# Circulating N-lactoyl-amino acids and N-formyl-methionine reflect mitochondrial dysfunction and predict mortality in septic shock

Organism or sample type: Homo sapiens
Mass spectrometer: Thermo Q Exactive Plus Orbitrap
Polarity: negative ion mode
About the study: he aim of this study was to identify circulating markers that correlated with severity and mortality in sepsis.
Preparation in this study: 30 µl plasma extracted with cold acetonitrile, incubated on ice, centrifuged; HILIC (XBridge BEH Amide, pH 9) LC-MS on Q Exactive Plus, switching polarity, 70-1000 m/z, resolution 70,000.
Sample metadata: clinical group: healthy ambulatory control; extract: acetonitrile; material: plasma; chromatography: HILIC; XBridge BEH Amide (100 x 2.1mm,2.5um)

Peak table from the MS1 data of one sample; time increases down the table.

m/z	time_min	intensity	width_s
861.550	1.63	2.8e5	5
131.036	1.63	2.6e5	7
857.518	1.63	2.5e5	5
462.977	1.63	2.4e5	5
233.067	1.63	2.4e5	6
134.895	1.63	2.3e5	6
464.973	1.63	2.1e5	5
128.035	1.63	2.0e5	7
211.134	1.63	1.9e5	7
416.231	1.63	1.8e5	6
181.087	1.63	1.5e5	7
127.052	1.63	1.4e5	8
149.024	1.63	1.2e5	6
90.010	1.63	1.2e5	13
137.036	1.63	1.2e5	5
389.270	1.63	1.1e5	7
173.118	1.63	9.8e4	8
134.061	1.63	8.3e4	7
150.056	1.63	8.3e4	7
127.015	1.63	8.3e4	16
199.134	1.63	7.0e4	8
460.257	1.63	7.0e4	12
108.046	1.63	6.6e4	8
145.041	1.63	5.3e4	8
207.066	1.65	7.6e5	6
85.030	1.65	6.0e5	11
211.059	1.65	4.6e5	6
759.566	1.65	2.6e5	7
263.129	1.65	2.0e5	7
258.008	1.65	1.5e5	15
138.056	1.65	1.3e5	12
886.618	1.65	1.2e5	6
734.554	1.65	1.2e5	5
85.066	1.65	8.1e4	11
390.977	1.65	7.7e4	7
197.082	1.67	3.1e5	12
626.347	1.67	2.5e5	5
652.420	1.67	2.4e5	5
95.014	1.67	9.3e4	11
227.033	1.67	6.3e4	14
208.976	1.67	5.4e4	12
488.065	1.69	8.6e5	6
604.363	1.69	7.3e5	6
565.363	1.69	5.9e5	6
397.223	1.69	3.1e5	8
487.328	1.69	2.6e5	6
650.405	1.69	2.4e5	6
585.331	1.69	2.2e5	6
481.281	1.69	2.0e5	6
556.086	1.69	2.0e5	5
178.051	1.69	1.4e5	14
605.323	1.69	9.0e4	6
587.347	1.69	8.9e4	6
410.114	1.69	8.8e4	8
508.340	1.69	8.3e4	5
223.170	1.69	6.4e4	5
424.198	1.69	6.4e4	5
342.043	1.69	4.1e4	9
563.347	1.71	7.0e5	6
395.208	1.71	4.6e5	6
648.389	1.71	4.2e5	6
583.338	1.71	2.3e5	6
568.362	1.71	2.3e5	6
504.310	1.71	2.1e5	6
600.331	1.71	2.1e5	5
526.295	1.71	1.6e5	5
506.325	1.71	1.6e5	5
129.039	1.71	1.3e5	7
128.072	1.71	1.1e5	14
436.284	1.71	1.0e5	5
380.054	1.71	9.2e4	7
528.310	1.71	8.8e4	5
171.020	1.71	4.5e4	40
463.231	1.71	4.2e4	8
524.279	1.73	5.8e5	6
581.321	1.73	5.5e5	7
556.326	1.73	5.3e5	7
540.331	1.73	3.9e5	6
449.255	1.73	2.7e5	5
576.331	1.73	2.4e5	6
328.162	1.73	2.0e5	6
502.296	1.73	1.9e5	6
566.346	1.73	1.3e5	6
564.331	1.73	1.2e5	5
409.236	1.73	1.2e5	7
253.615	1.73	1.1e5	6
503.297	1.73	1.1e5	6
328.802	1.73	8.9e4	9
530.301	1.73	8.5e4	8
138.589	1.73	4.8e4	5
871.626	1.73	3.9e4	7
478.295	1.75	8.3e5	7
85.005	1.75	5.7e5	19
535.315	1.75	1.6e5	6
512.269	1.75	1.2e5	6
540.365	1.75	8.8e4	5
122.025	1.75	7.6e4	66
555.306	1.77	1.3e5	6
498.263	1.77	8.8e4	7
622.373	1.77	6.2e4	5
110.976	1.77	3.9e4	7
172.040	1.77	3.7e4	6
819.552	1.79	9.5e4	12
261.098	1.79	7.1e4	11
821.568	1.79	6.5e4	8
924.179	1.79	4.6e4	9
129.060	1.80	7.7e5	15
129.104	1.80	5.4e5	11
452.279	1.80	4.9e5	7
129.092	1.80	4.9e5	16
526.315	1.80	3.1e5	7
191.056	1.80	1.9e5	11
129.064	1.80	1.9e5	15
214.034	1.80	1.4e5	8
153.019	1.80	9.4e4	21
521.349	1.80	5.7e4	9
161.914	1.80	5.4e4	11
847.583	1.80	4.9e4	9
141.092	1.82	6.6e5	15
281.101	1.82	2.3e5	6
407.059	1.82	2.1e5	7
885.550	1.82	1.6e5	6
462.976	1.82	1.5e5	6
164.035	1.82	1.4e5	14
759.566	1.82	1.1e5	8
733.550	1.82	1.1e5	7
263.023	1.82	8.0e4	11
474.263	1.82	7.3e4	6
216.078	1.82	6.6e4	14
202.087	1.82	6.5e4	12
411.203	1.82	5.7e4	7
499.119	1.82	4.5e4	11
385.239	1.82	4.1e4	8
167.071	1.82	4.0e4	20
94.030	1.82	3.7e4	44
129.105	1.84	3.7e5	7
117.030	1.84	3.6e5	11
498.290	1.84	3.5e5	8
394.056	1.84	2.1e5	8
129.031	1.84	2.0e5	9
200.093	1.84	1.4e5	14
342.138	1.84	1.0e5	10
203.129	1.84	7.7e4	12
861.549	1.84	6.6e4	6
156.103	1.84	5.9e4	13
268.998	1.84	4.5e4	12
461.124	1.84	4.4e4	6
329.233	1.84	4.2e4	14
241.218	1.84	4.1e4	63
169.048	1.84	4.0e4	10
154.051	1.84	3.8e4	8
164.986	1.84	3.7e4	11
171.103	1.86	1.6e5	44
540.096	1.86	6.6e4	6
166.015	1.86	5.2e4	18
211.098	1.86	5.1e4	27
152.035	1.86	4.8e4	25
130.066	1.88	1.7e5	14
283.109	1.88	1.4e5	13
115.035	1.88	1.3e5	5
331.061	1.88	1.0e5	11
213.044	1.88	9.4e4	10
249.113	1.88	4.0e4	12
166.051	1.88	3.8e4	24
211.084	1.90	2.6e5	12
181.051	1.90	1.3e5	13
427.073	1.90	1.2e5	20
133.992	1.90	8.3e4	13
172.088	1.90	5.8e4	17
177.056	1.90	5.0e4	20
835.533	1.90	5.0e4	5
133.051	1.90	4.3e4	10
149.061	1.92	7.0e5	18
451.307	1.92	3.4e5	23
156.991	1.92	3.1e5	108
188.072	1.92	2.2e5	18
397.223	1.92	1.4e5	24
481.281	1.92	8.4e4	35
267.085	1.92	4.9e4	8
237.077	1.92	3.7e4	18
87.045	1.94	7.7e5	18
160.040	1.94	2.0e5	13
94.995	1.94	1.0e5	13
434.292	1.94	9.5e4	19
350.976	1.94	8.3e4	18
179.071	1.94	8.3e4	23
447.051	1.94	6.3e4	13
213.017	1.94	4.9e4	11
171.056	1.96	5.5e4	44
330.005	1.96	5.4e4	8
113.097	1.98	9.5e4	17
253.070	1.98	5.8e4	10
136.991	1.98	3.9e4	31
611.376	1.98	3.8e4	13
558.332	1.98	3.8e4	31
179.035	2.00	5.1e5	18
195.066	2.00	4.4e5	18
197.043	2.00	1.9e5	15
186.077	2.00	1.1e5	21
242.176	2.00	1.0e5	20
